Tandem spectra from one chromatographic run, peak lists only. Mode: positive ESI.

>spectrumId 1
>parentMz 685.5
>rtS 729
| MZ | Int. |
| :--- | :--- |
| 136.1 | 72 |
| 146.1 | 62 |
| 180.0 | 59 |
| 186.1 | 54 |
| 190.1 | 85 |
| 191.2 | 62 |
| 194.1 | 54 |
| 226.9 | 163 |
| 277.1 | 53 |
| 347.2 | 60 |
| 363.0 | 75 |
| 414.2 | 59 |
| 415.0 | 54 |
| 416.3 | 72 |
| 420.4 | 51 |
| 421.9 | 53 |
| 430.9 | 66 |
| 463.6 | 59 |
| 467.5 | 60 |
| 523.3 | 72 |
| 529.0 | 64 |
| 529.1 | 57 |
| 548.5 | 42 |
| 554.6 | 70 |
| 566.8 | 62 |
| 611.5 | 60 |
| 619.3 | 67 |
| 619.4 | 69 |
| 682.7 | 57 |
| 683.4 | 85 |
| 683.5 | 62 |
| 683.6 | 50 |
| 685.3 | 64 |
| 685.4 | 999 |
| 685.6 | 42 |
| 685.6 | 45 |
$$$$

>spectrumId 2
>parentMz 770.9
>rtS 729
| MZ | Int. |
| :--- | :--- |
| 83.9 | 87 |
| 112.6 | 81 |
| 159.0 | 217 |
| 174.9 | 89 |
| 178.6 | 83 |
| 183.2 | 87 |
| 201.1 | 81 |
| 227.0 | 999 |
| 228.0 | 128 |
| 268.1 | 81 |
| 269.0 | 85 |
| 295.0 | 145 |
| 349.8 | 104 |
| 359.2 | 98 |
| 360.2 | 96 |
| 360.9 | 83 |
| 362.9 | 289 |
| 417.0 | 91 |
| 430.9 | 393 |
| 433.3 | 79 |
| 497.0 | 89 |
| 498.9 | 399 |
| 499.0 | 87 |
| 499.9 | 100 |
| 559.3 | 79 |
| 566.9 | 516 |
| 577.5 | 85 |
| 592.6 | 81 |
| 623.6 | 106 |
| 633.5 | 87 |
| 634.9 | 317 |
| 703.9 | 104 |
| 740.5 | 87 |
| 770.7 | 106 |
| 770.8 | 87 |
| 771.3 | 81 |
$$$$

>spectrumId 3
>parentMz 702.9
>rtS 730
| MZ | Int. |
| :--- | :--- |
| 129.3 | 64 |
| 159.0 | 512 |
| 160.0 | 72 |
| 200.9 | 89 |
| 227.0 | 999 |
| 228.0 | 130 |
| 235.1 | 76 |
| 265.6 | 64 |
| 294.9 | 133 |
| 295.9 | 64 |
| 303.2 | 81 |
| 307.2 | 69 |
| 341.1 | 67 |
| 345.2 | 69 |
| 362.9 | 158 |
| 363.0 | 113 |
| 363.9 | 94 |
| 379.9 | 76 |
| 430.9 | 871 |
| 466.5 | 66 |
| 498.8 | 84 |
| 498.9 | 182 |
| 566.9 | 236 |
| 568.9 | 76 |
| 570.5 | 72 |
| 592.3 | 66 |
| 698.5 | 66 |
| 699.0 | 96 |
| 699.3 | 84 |
| 699.7 | 133 |
| 699.7 | 74 |
| 700.0 | 74 |
| 700.4 | 69 |
| 700.7 | 74 |
| 701.0 | 66 |
| 702.9 | 79 |
$$$$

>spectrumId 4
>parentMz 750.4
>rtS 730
| MZ | Int. |
| :--- | :--- |
| 95.9 | 56 |
| 159.0 | 53 |
| 181.2 | 50 |
| 227.0 | 193 |
| 228.0 | 50 |
| 263.0 | 69 |
| 354.2 | 53 |
| 362.9 | 64 |
| 383.0 | 50 |
| 470.3 | 45 |
| 505.2 | 45 |
| 529.0 | 49 |
| 566.9 | 67 |
| 567.1 | 60 |
| 655.3 | 76 |
| 685.0 | 65 |
| 685.4 | 50 |
| 693.3 | 158 |
| 693.4 | 50 |
| 694.3 | 55 |
| 699.6 | 59 |
| 709.4 | 999 |
| 710.4 | 524 |
| 710.5 | 56 |
| 711.4 | 366 |
| 711.5 | 70 |
| 712.4 | 350 |
| 713.4 | 74 |
| 713.4 | 60 |
| 731.8 | 47 |
| 746.8 | 115 |
| 747.6 | 48 |
| 747.8 | 64 |
| 748.9 | 56 |
| 750.4 | 76 |
| 750.5 | 59 |
$$$$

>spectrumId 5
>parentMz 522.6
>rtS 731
| MZ | Int. |
| :--- | :--- |
| 159.0 | 16 |
| 163.1 | 14 |
| 166.1 | 13 |
| 226.9 | 11 |
| 254.3 | 28 |
| 259.1 | 13 |
| 268.6 | 13 |
| 269.0 | 15 |
| 270.3 | 11 |
| 270.6 | 12 |
| 271.3 | 18 |
| 298.3 | 14 |
| 320.9 | 13 |
| 371.1 | 15 |
| 389.8 | 15 |
| 453.2 | 17 |
| 460.4 | 12 |
| 464.5 | 13 |
| 465.5 | 9 |
| 466.6 | 18 |
| 475.9 | 15 |
| 483.0 | 13 |
| 493.5 | 15 |
| 498.9 | 18 |
| 501.1 | 13 |
| 517.6 | 14 |
| 518.1 | 12 |
| 519.4 | 12 |
| 519.8 | 15 |
| 520.6 | 19 |
| 522.3 | 8 |
| 522.4 | 13 |
| 522.6 | 999 |
| 522.7 | 22 |
$$$$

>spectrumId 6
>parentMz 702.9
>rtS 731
| MZ | Int. |
| :--- | :--- |
| 97.6 | 69 |
| 106.5 | 53 |
| 107.3 | 74 |
| 159.0 | 408 |
| 160.0 | 69 |
| 161.0 | 56 |
| 161.3 | 75 |
| 227.0 | 999 |
| 290.1 | 69 |
| 335.5 | 85 |
| 339.0 | 66 |
| 345.2 | 52 |
| 362.9 | 284 |
| 363.9 | 57 |
| 364.9 | 68 |
| 378.0 | 57 |
| 403.2 | 63 |
| 412.3 | 72 |
| 430.9 | 408 |
| 431.9 | 50 |
| 466.5 | 63 |
| 498.9 | 230 |
| 499.9 | 119 |
| 538.2 | 63 |
| 566.9 | 320 |
| 567.0 | 53 |
| 567.9 | 53 |
| 670.0 | 78 |
| 699.0 | 94 |
| 699.4 | 52 |
| 699.5 | 91 |
| 700.0 | 66 |
| 700.5 | 53 |
| 702.7 | 87 |
| 702.8 | 71 |
| 702.9 | 88 |
$$$$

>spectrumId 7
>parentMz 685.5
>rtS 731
| MZ | Int. |
| :--- | :--- |
| 159.0 | 41 |
| 185.1 | 49 |
| 226.9 | 44 |
| 243.2 | 56 |
| 266.0 | 45 |
| 270.2 | 48 |
| 380.9 | 56 |
| 428.0 | 45 |
| 430.9 | 49 |
| 498.9 | 40 |
| 513.8 | 41 |
| 594.1 | 41 |
| 618.4 | 41 |
| 651.5 | 49 |
| 681.5 | 53 |
| 683.4 | 112 |
| 683.5 | 46 |
| 683.6 | 41 |
| 683.6 | 41 |
| 685.4 | 999 |
| 685.6 | 62 |
$$$$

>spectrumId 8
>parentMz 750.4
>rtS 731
| MZ | Int. |
| :--- | :--- |
| 201.0 | 32 |
| 227.0 | 65 |
| 228.0 | 37 |
| 653.3 | 58 |
| 693.3 | 126 |
| 694.4 | 59 |
| 706.3 | 41 |
| 709.4 | 999 |
| 710.4 | 450 |
| 711.4 | 484 |
| 711.6 | 35 |
| 712.4 | 337 |
| 746.9 | 70 |
| 747.9 | 89 |
| 748.6 | 32 |
| 750.4 | 60 |
$$$$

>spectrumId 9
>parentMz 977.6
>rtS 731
| MZ | Int. |
| :--- | :--- |
| 95.1 | 98 |
| 167.0 | 120 |
| 227.0 | 999 |
| 294.9 | 137 |
| 362.9 | 177 |
| 416.2 | 179 |
| 430.9 | 405 |
| 466.5 | 118 |
| 468.6 | 106 |
| 537.2 | 142 |
| 555.2 | 281 |
| 566.9 | 171 |
| 581.2 | 197 |
| 587.3 | 108 |
| 593.2 | 261 |
| 594.2 | 193 |
| 599.2 | 117 |
| 631.2 | 432 |
| 632.3 | 171 |
| 633.3 | 106 |
| 635.2 | 160 |
| 635.2 | 175 |
| 702.9 | 131 |
| 770.9 | 129 |
| 839.8 | 129 |
| 871.5 | 244 |
| 872.5 | 244 |
| 873.5 | 202 |
| 901.5 | 115 |
| 909.5 | 397 |
| 910.6 | 162 |
| 911.6 | 160 |
| 931.5 | 702 |
| 932.5 | 288 |
| 933.5 | 131 |
| 933.6 | 131 |
$$$$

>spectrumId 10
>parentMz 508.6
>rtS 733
| MZ | Int. |
| :--- | :--- |
| 109.1 | 38 |
| 159.0 | 39 |
| 190.2 | 43 |
| 213.2 | 49 |
| 213.8 | 58 |
| 236.9 | 45 |
| 256.3 | 126 |
| 257.3 | 43 |
| 284.3 | 40 |
| 340.3 | 46 |
| 342.8 | 40 |
| 356.4 | 55 |
| 371.2 | 40 |
| 373.2 | 39 |
| 406.2 | 44 |
| 439.1 | 74 |
| 441.2 | 38 |
| 455.7 | 41 |
| 464.5 | 32 |
| 469.0 | 43 |
| 478.7 | 51 |
| 484.7 | 44 |
| 492.5 | 41 |
| 505.4 | 31 |
| 506.6 | 41 |
| 508.6 | 999 |
| 508.8 | 58 |
$$$$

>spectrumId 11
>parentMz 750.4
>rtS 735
| MZ | Int. |
| :--- | :--- |
| 693.3 | 45 |
| 709.4 | 999 |
| 710.4 | 482 |
| 711.4 | 385 |
| 712.4 | 179 |
| 713.4 | 31 |
| 750.4 | 39 |
$$$$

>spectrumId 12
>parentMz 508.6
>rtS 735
| MZ | Int. |
| :--- | :--- |
| 219.1 | 40 |
| 226.3 | 35 |
| 227.0 | 46 |
| 234.9 | 42 |
| 256.3 | 65 |
| 258.8 | 36 |
| 270.3 | 72 |
| 282.3 | 42 |
| 284.3 | 45 |
| 284.3 | 38 |
| 302.2 | 49 |
| 306.2 | 44 |
| 343.2 | 36 |
| 354.9 | 25 |
| 359.3 | 38 |
| 369.9 | 35 |
| 371.2 | 66 |
| 439.2 | 84 |
| 440.2 | 32 |
| 464.5 | 44 |
| 478.2 | 37 |
| 491.6 | 35 |
| 505.7 | 37 |
| 506.3 | 36 |
| 506.5 | 32 |
| 508.3 | 48 |
| 508.5 | 43 |
| 508.6 | 999 |
$$$$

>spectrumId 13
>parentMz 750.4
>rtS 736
| MZ | Int. |
| :--- | :--- |
| 693.3 | 31 |
| 709.4 | 999 |
| 710.4 | 474 |
| 711.4 | 444 |
| 712.4 | 178 |
| 713.4 | 33 |
| 750.4 | 34 |
$$$$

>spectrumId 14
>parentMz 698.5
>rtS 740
| MZ | Int. |
| :--- | :--- |
| 138.6 | 87 |
| 149.1 | 75 |
| 159.0 | 281 |
| 174.1 | 73 |
| 194.4 | 69 |
| 227.0 | 999 |
| 271.0 | 69 |
| 283.3 | 67 |
| 290.3 | 73 |
| 294.9 | 96 |
| 311.3 | 98 |
| 362.9 | 172 |
| 389.9 | 67 |
| 425.1 | 73 |
| 430.9 | 546 |
| 495.1 | 67 |
| 498.9 | 118 |
| 512.4 | 69 |
| 530.4 | 81 |
| 540.4 | 75 |
| 561.6 | 75 |
| 566.9 | 376 |
| 582.8 | 69 |
| 634.9 | 110 |
| 635.9 | 71 |
| 653.1 | 69 |
| 695.6 | 81 |
| 696.6 | 137 |
| 698.5 | 175 |
| 698.7 | 52 |
$$$$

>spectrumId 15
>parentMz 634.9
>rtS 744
| MZ | Int. |
| :--- | :--- |
| 91.0 | 84 |
| 111.6 | 108 |
| 134.1 | 85 |
| 137.7 | 77 |
| 145.5 | 67 |
| 159.0 | 734 |
| 218.9 | 75 |
| 227.0 | 999 |
| 228.0 | 84 |
| 268.3 | 89 |
| 282.3 | 101 |
| 310.9 | 87 |
| 357.9 | 65 |
| 362.9 | 714 |
| 363.9 | 123 |
| 365.0 | 65 |
| 366.8 | 68 |
| 394.1 | 65 |
| 430.9 | 574 |
| 431.9 | 162 |
| 433.0 | 68 |
| 483.5 | 75 |
| 498.9 | 287 |
| 501.0 | 101 |
| 510.6 | 72 |
| 558.9 | 75 |
| 564.5 | 53 |
| 565.1 | 68 |
| 566.9 | 68 |
| 567.9 | 73 |
| 569.3 | 92 |
| 582.6 | 89 |
| 598.4 | 154 |
| 631.4 | 67 |
| 631.5 | 63 |
| 634.7 | 53 |
$$$$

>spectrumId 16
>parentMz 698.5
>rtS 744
| MZ | Int. |
| :--- | :--- |
| 133.0 | 80 |
| 149.8 | 84 |
| 159.0 | 318 |
| 162.3 | 78 |
| 188.4 | 78 |
| 216.9 | 82 |
| 227.0 | 999 |
| 228.0 | 136 |
| 243.9 | 80 |
| 245.1 | 74 |
| 252.9 | 86 |
| 253.1 | 92 |
| 284.6 | 116 |
| 289.1 | 90 |
| 312.3 | 104 |
| 344.3 | 82 |
| 352.9 | 90 |
| 358.9 | 88 |
| 362.9 | 308 |
| 410.9 | 80 |
| 412.4 | 78 |
| 430.9 | 456 |
| 493.0 | 76 |
| 498.9 | 306 |
| 566.9 | 240 |
| 567.0 | 74 |
| 567.9 | 84 |
| 634.9 | 90 |
| 665.4 | 134 |
| 669.4 | 86 |
| 694.6 | 76 |
| 695.4 | 86 |
| 696.5 | 116 |
| 698.5 | 280 |
| 698.6 | 270 |
| 698.7 | 82 |
$$$$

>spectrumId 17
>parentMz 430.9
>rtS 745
| MZ | Int. |
| :--- | :--- |
| 54.4 | 44 |
| 58.2 | 47 |
| 64.4 | 49 |
| 85.0 | 47 |
| 91.0 | 103 |
| 130.0 | 44 |
| 130.1 | 58 |
| 132.2 | 58 |
| 137.4 | 49 |
| 149.8 | 44 |
| 157.0 | 49 |
| 159.0 | 223 |
| 160.0 | 44 |
| 190.1 | 55 |
| 210.8 | 49 |
| 227.0 | 999 |
| 228.0 | 126 |
| 229.0 | 57 |
| 240.1 | 45 |
| 294.2 | 44 |
| 294.9 | 93 |
| 311.3 | 63 |
| 343.2 | 59 |
| 359.1 | 61 |
| 362.9 | 105 |
| 385.2 | 48 |
| 388.8 | 48 |
| 428.2 | 58 |
| 428.3 | 33 |
| 428.7 | 53 |
| 429.3 | 32 |
| 429.3 | 82 |
| 431.3 | 62 |
$$$$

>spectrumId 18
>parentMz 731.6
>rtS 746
| MZ | Int. |
| :--- | :--- |
| 91.0 | 79 |
| 142.1 | 63 |
| 159.0 | 129 |
| 184.9 | 61 |
| 200.1 | 58 |
| 227.0 | 316 |
| 253.0 | 61 |
| 274.9 | 67 |
| 297.0 | 64 |
| 310.0 | 58 |
| 322.9 | 61 |
| 362.9 | 250 |
| 403.3 | 63 |
| 429.0 | 67 |
| 430.9 | 193 |
| 443.3 | 60 |
| 460.9 | 66 |
| 494.6 | 58 |
| 522.6 | 90 |
| 571.8 | 87 |
| 593.5 | 60 |
| 627.4 | 66 |
| 686.4 | 118 |
| 687.0 | 63 |
| 690.4 | 60 |
| 698.5 | 76 |
| 713.6 | 60 |
| 727.5 | 123 |
| 727.5 | 129 |
| 728.0 | 69 |
| 729.0 | 70 |
| 729.8 | 82 |
| 731.4 | 69 |
| 731.4 | 70 |
| 731.5 | 999 |
| 731.8 | 78 |
$$$$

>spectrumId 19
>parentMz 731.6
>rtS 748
| MZ | Int. |
| :--- | :--- |
| 121.0 | 61 |
| 127.5 | 65 |
| 159.0 | 92 |
| 179.1 | 76 |
| 227.0 | 408 |
| 250.1 | 67 |
| 269.0 | 61 |
| 289.8 | 87 |
| 294.9 | 168 |
| 298.9 | 79 |
| 320.9 | 75 |
| 336.9 | 76 |
| 362.9 | 149 |
| 397.3 | 72 |
| 421.9 | 79 |
| 430.9 | 193 |
| 431.3 | 62 |
| 431.9 | 62 |
| 462.0 | 68 |
| 495.4 | 64 |
| 498.9 | 64 |
| 524.8 | 100 |
| 556.8 | 62 |
| 566.9 | 110 |
| 569.3 | 64 |
| 591.5 | 76 |
| 593.8 | 76 |
| 686.4 | 148 |
| 687.4 | 125 |
| 694.9 | 72 |
| 700.0 | 101 |
| 727.5 | 67 |
| 728.0 | 78 |
| 728.5 | 143 |
| 729.5 | 81 |
| 731.5 | 999 |
$$$$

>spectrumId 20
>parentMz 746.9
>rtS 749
| MZ | Int. |
| :--- | :--- |
| 147.1 | 62 |
| 152.4 | 54 |
| 155.1 | 62 |
| 176.0 | 51 |
| 196.0 | 65 |
| 201.0 | 59 |
| 227.0 | 94 |
| 256.3 | 43 |
| 273.1 | 43 |
| 279.2 | 49 |
| 333.1 | 45 |
| 336.9 | 46 |
| 366.9 | 43 |
| 410.4 | 59 |
| 469.2 | 56 |
| 473.1 | 59 |
| 479.0 | 46 |
| 480.1 | 57 |
| 491.4 | 47 |
| 494.6 | 46 |
| 536.6 | 46 |
| 587.0 | 47 |
| 607.6 | 43 |
| 634.9 | 55 |
| 653.3 | 47 |
| 693.4 | 64 |
| 694.4 | 55 |
| 709.3 | 56 |
| 709.4 | 999 |
| 710.4 | 442 |
| 711.4 | 132 |
| 743.5 | 67 |
| 743.8 | 59 |
| 744.4 | 48 |
| 744.8 | 126 |
| 746.8 | 172 |
$$$$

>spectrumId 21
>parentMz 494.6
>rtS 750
| MZ | Int. |
| :--- | :--- |
| 63.9 | 9 |
| 159.0 | 31 |
| 184.2 | 7 |
| 205.9 | 8 |
| 226.3 | 7 |
| 227.0 | 111 |
| 240.3 | 7 |
| 254.3 | 7 |
| 283.8 | 7 |
| 290.9 | 7 |
| 291.0 | 7 |
| 294.9 | 7 |
| 312.8 | 7 |
| 353.1 | 13 |
| 357.1 | 13 |
| 362.9 | 22 |
| 374.4 | 7 |
| 396.9 | 6 |
| 397.8 | 7 |
| 404.5 | 7 |
| 409.7 | 8 |
| 410.9 | 9 |
| 430.9 | 7 |
| 436.3 | 7 |
| 437.5 | 8 |
| 451.5 | 7 |
| 451.9 | 7 |
| 472.5 | 7 |
| 491.3 | 7 |
| 492.3 | 7 |
| 492.5 | 38 |
| 494.4 | 6 |
| 494.4 | 6 |
| 494.6 | 999 |
| 494.8 | 7 |
$$$$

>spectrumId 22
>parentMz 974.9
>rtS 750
| MZ | Int. |
| :--- | :--- |
| 97.0 | 57 |
| 144.9 | 80 |
| 159.0 | 57 |
| 227.0 | 999 |
| 228.0 | 212 |
| 242.9 | 71 |
| 277.2 | 61 |
| 293.0 | 65 |
| 294.9 | 140 |
| 311.2 | 58 |
| 356.3 | 65 |
| 362.9 | 274 |
| 371.9 | 72 |
| 430.9 | 288 |
| 438.2 | 62 |
| 466.2 | 65 |
| 466.6 | 58 |
| 498.9 | 100 |
| 557.3 | 75 |
| 566.9 | 158 |
| 568.4 | 61 |
| 593.2 | 91 |
| 631.2 | 64 |
| 634.9 | 141 |
| 702.9 | 208 |
| 717.5 | 58 |
| 770.8 | 150 |
| 833.5 | 62 |
| 838.8 | 157 |
| 871.5 | 65 |
| 906.8 | 94 |
| 910.6 | 76 |
| 932.5 | 83 |
| 935.5 | 61 |
| 972.6 | 60 |
| 974.8 | 73 |
$$$$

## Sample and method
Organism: Cyanobacteria
Instrument: maXis
Preparation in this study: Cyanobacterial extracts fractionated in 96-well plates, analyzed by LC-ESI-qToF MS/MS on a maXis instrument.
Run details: method: LC-ESI-qToF MS/MS, maXis
Data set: Cyanobacteria
MassIVE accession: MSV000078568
